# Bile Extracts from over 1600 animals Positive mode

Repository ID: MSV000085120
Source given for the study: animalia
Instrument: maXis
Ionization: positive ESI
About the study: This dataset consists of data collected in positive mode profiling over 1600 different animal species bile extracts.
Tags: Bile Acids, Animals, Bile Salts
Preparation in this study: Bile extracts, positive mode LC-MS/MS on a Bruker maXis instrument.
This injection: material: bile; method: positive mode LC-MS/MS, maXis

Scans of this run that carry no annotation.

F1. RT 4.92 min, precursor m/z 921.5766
m/z:109.105; height:12
m/z:253.196; height:21
m/z:255.210; height:17
m/z:271.205; height:13
m/z:273.221; height:11
m/z:371.256; height:11
m/z:373.271; height:8
m/z:381.313; height:12
m/z:399.324; height:25
m/z:461.270; height:100
m/z:462.272; height:26
m/z:463.272; height:8
m/z:479.281; height:73
m/z:480.285; height:22

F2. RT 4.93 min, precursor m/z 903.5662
m/z:109.105; height:10
m/z:253.194; height:20
m/z:255.210; height:15
m/z:271.207; height:11
m/z:353.247; height:23
m/z:354.248; height:6
m/z:355.264; height:11
m/z:381.312; height:9
m/z:399.324; height:15
m/z:461.270; height:100
m/z:462.275; height:27
m/z:463.271; height:11
m/z:479.280; height:39
m/z:480.288; height:15

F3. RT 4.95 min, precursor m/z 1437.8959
m/z:399.325; height:19
m/z:461.270; height:32
m/z:462.273; height:9
m/z:479.281; height:100
m/z:480.285; height:30
m/z:481.289; height:14
m/z:497.291; height:10
m/z:515.303; height:16
m/z:869.690; height:6
m/z:931.633; height:7
m/z:949.646; height:17
m/z:950.649; height:11
m/z:1029.608; height:9
m/z:1030.609; height:6

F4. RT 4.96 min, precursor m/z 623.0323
m/z:289.943; height:7
m/z:331.956; height:12
m/z:351.959; height:9
m/z:393.970; height:20
m/z:413.977; height:15
m/z:415.973; height:14
m/z:455.988; height:19
m/z:457.985; height:7
m/z:475.994; height:20
m/z:477.990; height:38
m/z:540.005; height:97
m/z:541.010; height:12
m/z:558.017; height:32
m/z:623.032; height:100

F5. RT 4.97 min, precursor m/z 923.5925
m/z:253.196; height:9
m/z:255.211; height:8
m/z:355.262; height:20
m/z:373.271; height:23
m/z:399.324; height:13
m/z:401.341; height:16
m/z:461.271; height:52
m/z:462.274; height:14
m/z:463.285; height:100
m/z:464.290; height:27
m/z:479.281; height:33
m/z:480.285; height:10
m/z:481.296; height:65
m/z:482.299; height:17

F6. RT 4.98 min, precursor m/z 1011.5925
m/z:253.197; height:4
m/z:255.211; height:4
m/z:381.312; height:8
m/z:383.327; height:4
m/z:399.324; height:7
m/z:401.336; height:10
m/z:461.270; height:100
m/z:462.273; height:27
m/z:463.285; height:79
m/z:464.289; height:19
m/z:479.281; height:24
m/z:480.279; height:6
m/z:481.297; height:58
m/z:482.302; height:14

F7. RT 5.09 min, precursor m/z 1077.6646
m/z:383.330; height:16
m/z:401.341; height:33
m/z:402.338; height:9
m/z:445.369; height:14
m/z:463.287; height:100
m/z:464.289; height:32
m/z:465.287; height:9
m/z:481.295; height:96
m/z:482.295; height:29
m/z:483.294; height:10
m/z:489.300; height:8
m/z:507.313; height:19
m/z:525.323; height:48
m/z:526.329; height:13

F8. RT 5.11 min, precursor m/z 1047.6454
m/z:383.328; height:12
m/z:401.340; height:26
m/z:402.346; height:7
m/z:454.388; height:8
m/z:459.344; height:7
m/z:463.285; height:97
m/z:464.290; height:29
m/z:465.288; height:10
m/z:479.281; height:9
m/z:481.297; height:100
m/z:482.299; height:27
m/z:483.298; height:8
m/z:517.318; height:8
m/z:534.345; height:7

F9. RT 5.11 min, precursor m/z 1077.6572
m/z:383.329; height:14
m/z:401.341; height:26
m/z:402.341; height:10
m/z:427.351; height:7
m/z:445.371; height:11
m/z:463.286; height:100
m/z:464.290; height:26
m/z:465.290; height:8
m/z:479.279; height:8
m/z:481.296; height:95
m/z:482.304; height:30
m/z:507.316; height:16
m/z:525.324; height:40
m/z:526.322; height:11

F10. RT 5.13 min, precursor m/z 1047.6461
m/z:383.330; height:13
m/z:401.340; height:25
m/z:402.344; height:6
m/z:454.389; height:7
m/z:463.285; height:97
m/z:464.290; height:29
m/z:465.286; height:7
m/z:479.278; height:5
m/z:481.296; height:100
m/z:482.301; height:28
m/z:483.301; height:7
m/z:499.307; height:5
m/z:517.317; height:5
m/z:534.347; height:5

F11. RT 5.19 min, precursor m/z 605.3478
m/z:127.075; height:69
m/z:157.100; height:9
m/z:225.168; height:4
m/z:251.186; height:7
m/z:253.199; height:4
m/z:363.299; height:7
m/z:381.312; height:100
m/z:382.315; height:28
m/z:461.275; height:9
m/z:525.388; height:57
m/z:526.325; height:5
m/z:526.394; height:20

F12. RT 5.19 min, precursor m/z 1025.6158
m/z:251.180; height:8
m/z:383.329; height:11
m/z:401.336; height:18
m/z:454.329; height:44
m/z:455.332; height:20
m/z:461.270; height:8
m/z:463.286; height:100
m/z:464.286; height:31
m/z:472.341; height:40
m/z:473.271; height:25
m/z:473.342; height:15
m/z:475.277; height:9
m/z:481.296; height:79
m/z:482.300; height:22
